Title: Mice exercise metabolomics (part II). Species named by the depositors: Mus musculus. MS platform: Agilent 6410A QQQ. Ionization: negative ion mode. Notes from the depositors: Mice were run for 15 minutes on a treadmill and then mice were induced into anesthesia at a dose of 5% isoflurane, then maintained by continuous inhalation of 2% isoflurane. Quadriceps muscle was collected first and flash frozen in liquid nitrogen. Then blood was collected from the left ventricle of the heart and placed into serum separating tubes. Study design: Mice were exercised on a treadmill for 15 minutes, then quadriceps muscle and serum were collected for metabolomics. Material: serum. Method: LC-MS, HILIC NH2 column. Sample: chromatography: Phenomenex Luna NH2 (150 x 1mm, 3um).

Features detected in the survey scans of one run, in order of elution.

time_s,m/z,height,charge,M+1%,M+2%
1028,390.868,1.1e3,-,-,-
1028,313.972,9.4e2,-,-,-
1028,306.995,8.4e2,-,-,-
1029,252.929,2.3e3,-,-,-
1029,136.939,1.5e3,-,-,-
1029,330.918,1.5e3,-,-,-
1029,462.947,1.3e3,-,-,-
1029,171.143,1.1e3,-,-,-
1029,291.034,8.4e2,-,-,-
1029,444.036,8.4e2,-,-,-
1029,559.065,7.5e2,-,-,-
1029,392.945,7.4e2,-,-,-
1029,78.962,7.4e2,-,-,-
1029,265.151,7.2e2,-,-,-
1030,314.905,1.2e3,-,-,-
1031,326.969,2.1e3,-,-,-
1031,338.895,8.2e2,-,-,-
1031,559.072,8.2e2,-,-,-
1032,261.055,7.2e2,-,-,-
1033,176.048,1.1e3,-,-,-
1033,285.103,9.1e2,-,-,-
1034,323.042,2.2e3,-,-,-
1034,157.125,1.5e3,-,-,-
1034,806.990,8.4e2,-,-,-
1035,171.010,2.4e3,-,-,-
1035,268.904,7.2e2,-,-,-
1037,199.807,1.4e3,-,-,-
1037,257.821,1.3e3,-,-,-
1037,195.037,9.1e2,-,-,-
1038,195.815,2.5e3,-,-,-
1038,160.844,1.6e3,-,-,-
1038,249.039,1.5e3,-,-,-
1038,270.938,8.2e2,-,-,-
1039,235.187,7.2e2,-,-,-
1040,233.926,2.6e3,-,-,-
1040,157.127,1.7e3,-,-,-
1040,335.905,7.7e2,-,-,-
1040,96.974,7.6e2,-,-,-
1041,171.141,1.1e3,-,-,-
1041,257.929,8.9e2,-,-,-
1042,129.094,8.9e2,-,-,-
1043,287.917,2.1e3,-,-,-
1043,392.065,1.6e3,-,-,-
1043,255.825,1.3e3,-,-,-
1043,325.022,1.0e3,-,-,-
1043,177.042,7.7e2,-,-,-
1045,489.285,9.1e2,-,-,-
1045,488.289,8.0e2,-,-,-
1046,330.924,1.4e3,-,-,-
1046,503.282,1.1e3,-,-,-
1046,209.069,7.4e2,-,-,-
1047,214.918,1.5e3,-,-,-
1047,366.896,1.1e3,-,-,-
1047,299.823,9.1e2,-,-,-
1047,219.848,8.0e2,-,-,-
1047,171.145,7.9e2,-,-,-
1048,314.908,1.2e3,-,-,-
1048,297.825,9.7e2,-,-,-
1048,211.937,9.3e2,-,-,-
1049,311.912,8.8e2,-,-,-
1049,338.900,7.4e2,-,-,-
1050,364.892,2.0e3,-,-,-
1050,115.080,1.1e3,-,-,-
1050,335.903,9.7e2,-,-,-
1050,290.911,8.1e2,-,-,-
1050,155.950,8.1e2,-,-,-
1050,227.202,7.3e2,-,-,-
1051,292.894,2.1e3,1,21,-
1051,489.276,1.2e3,-,-,-
1051,268.905,1.0e3,-,-,-
1051,235.183,7.4e2,-,-,-
1051,337.902,7.1e2,-,-,-
1052,274.886,9.2e2,-,-,-
1053,209.937,1.9e3,-,-,-
1053,310.905,1.6e3,-,-,-
1053,289.912,8.7e2,-,-,-
1055,261.057,8.0e2,-,-,-
1056,176.899,2.2e3,-,-,-
1056,136.894,1.7e3,-,-,-
1056,196.908,1.6e3,-,-,-
1056,116.930,1.2e3,-,-,-
1057,350.862,1.4e3,1,31,65
1058,195.907,2.3e3,-,-,-
1058,449.292,7.1e2,-,-,-
1060,138.984,8.6e2,-,-,-
1060,406.022,7.5e2,-,-,-
1061,466.025,2.2e3,-,-,-
1062,150.045,2.8e3,-,-,-
1062,442.002,2.3e3,-,-,-
1062,1110.150,1.9e3,1,47,-
1062,211.003,1.9e3,-,-,-
1062,461.985,1.8e3,-,-,-
1062,171.007,1.5e3,-,-,-
1062,282.083,1.3e3,-,-,-
1062,319.046,1.2e3,-,-,-
1062,460.025,1.1e3,-,-,-
1062,544.003,1.1e3,-,-,-
1062,236.989,9.8e2,-,-,-
1062,1132.129,9.2e2,-,-,-
1062,482.008,8.7e2,-,-,-
1062,306.996,8.5e2,-,-,-
1062,96.971,8.5e2,-,-,-
1062,769.073,8.4e2,-,-,-
1062,592.074,8.3e2,-,-,-
1063,595.984,2.8e3,1,29,20
1063,282.088,1.5e3,-,-,-
1063,171.011,1.2e3,-,-,-
1063,805.048,1.2e3,-,-,-
1063,709.115,1.1e3,-,-,-
1063,763.064,1.1e3,-,-,-
1063,577.971,9.1e2,-,-,-
1063,180.525,7.6e2,-,-,-
1064,400.008,1.6e3,-,-,-
1064,314.966,1.5e3,-,-,-
1064,384.967,1.4e3,-,-,-
1064,443.996,9.4e2,-,-,-
1064,435.983,9.3e2,-,-,-
1064,673.960,8.1e2,-,-,-
1066,283.267,1.9e3,-,-,-
1067,274.882,1.1e3,-,-,-
1067,273.883,8.5e2,-,-,-
1070,249.037,1.9e3,-,-,-
1070,143.109,1.0e3,-,-,-
1072,285.103,8.2e2,-,-,-
1073,199.807,1.5e3,-,-,-
1073,503.279,1.4e3,-,-,-
1073,198.958,9.6e2,-,-,-
1073,297.824,9.3e2,-,-,-
1075,257.927,1.1e3,-,-,-
1076,212.931,7.8e2,-,-,-
1076,338.898,7.6e2,-,-,-
1077,314.910,1.2e3,-,-,-
1077,256.240,1.0e3,-,-,-
1077,211.935,7.3e2,-,-,-
1078,162.842,1.9e3,-,-,-
1078,259.023,1.1e3,-,-,-
1081,364.892,2.6e3,-,-,-
1081,311.911,1.0e3,-,-,-
1081,171.141,1.0e3,-,-,-
1081,461.277,8.7e2,-,-,-
1081,235.185,7.6e2,-,-,-
1082,196.906,1.5e3,-,-,-
1082,214.918,1.5e3,-,-,-
1082,259.027,1.2e3,-,-,-
1082,268.904,1.1e3,-,-,-
1082,335.905,9.8e2,-,-,-
1083,312.910,2.7e3,-,-,-
1083,287.915,2.6e3,-,-,-
1083,292.895,2.2e3,-,-,-
1083,259.925,9.0e2,-,-,-
1083,332.917,8.4e2,-,-,-
1084,173.960,1.4e3,-,-,-
1084,289.911,1.2e3,-,-,-
1084,489.280,1.2e3,-,-,-
1084,285.102,8.9e2,-,-,-
1084,212.936,8.9e2,-,-,-
1084,334.150,7.8e2,-,-,-
1085,310.906,2.1e3,-,-,-
1085,635.359,1.1e3,-,-,-
1085,337.902,9.6e2,-,-,-
1086,257.929,1.2e3,-,-,-
1086,116.964,7.4e2,-,-,-
1087,487.285,2.1e3,1,37,-
1087,366.895,1.4e3,-,-,-
1088,197.813,2.4e3,-,-,-
1088,313.908,8.6e2,-,-,-
1089,136.940,2.0e3,-,-,-
1089,160.847,1.8e3,-,-,-
1089,257.825,1.2e3,-,-,-
1089,290.911,8.6e2,-,-,-
1090,366.890,1.3e3,-,-,-
1090,489.286,1.2e3,-,-,-
1090,143.113,1.0e3,-,-,-
1090,313.914,8.5e2,-,-,-
1090,461.270,8.5e2,-,-,-
1091,325.020,1.7e3,-,-,-
1091,157.126,1.7e3,-,-,-
1091,396.867,1.6e3,-,-,-
1091,274.887,9.9e2,-,-,-
1092,261.061,9.6e2,-,-,-
1092,260.922,7.4e2,-,-,-
1093,209.938,1.9e3,-,-,-
1093,176.051,1.3e3,-,-,-
1093,297.828,1.1e3,-,-,-
1094,249.036,2.4e3,-,-,-
1094,330.922,1.8e3,-,-,-
1094,231.057,1.2e3,-,-,-
1094,115.079,1.2e3,-,-,-
1094,257.926,1.1e3,-,-,-
1094,115.008,1.1e3,-,-,-
1094,440.874,7.7e2,-,-,-
1095,174.960,1.5e3,-,-,-
1095,289.912,9.0e2,-,-,-
1095,268.909,9.0e2,-,-,-
1095,338.901,7.3e2,-,-,-
1096,255.828,1.6e3,-,-,-
1096,173.964,1.2e3,-,-,-
1096,137.033,9.6e2,-,-,-
1096,299.824,8.8e2,-,-,-
1096,332.921,7.5e2,-,-,-
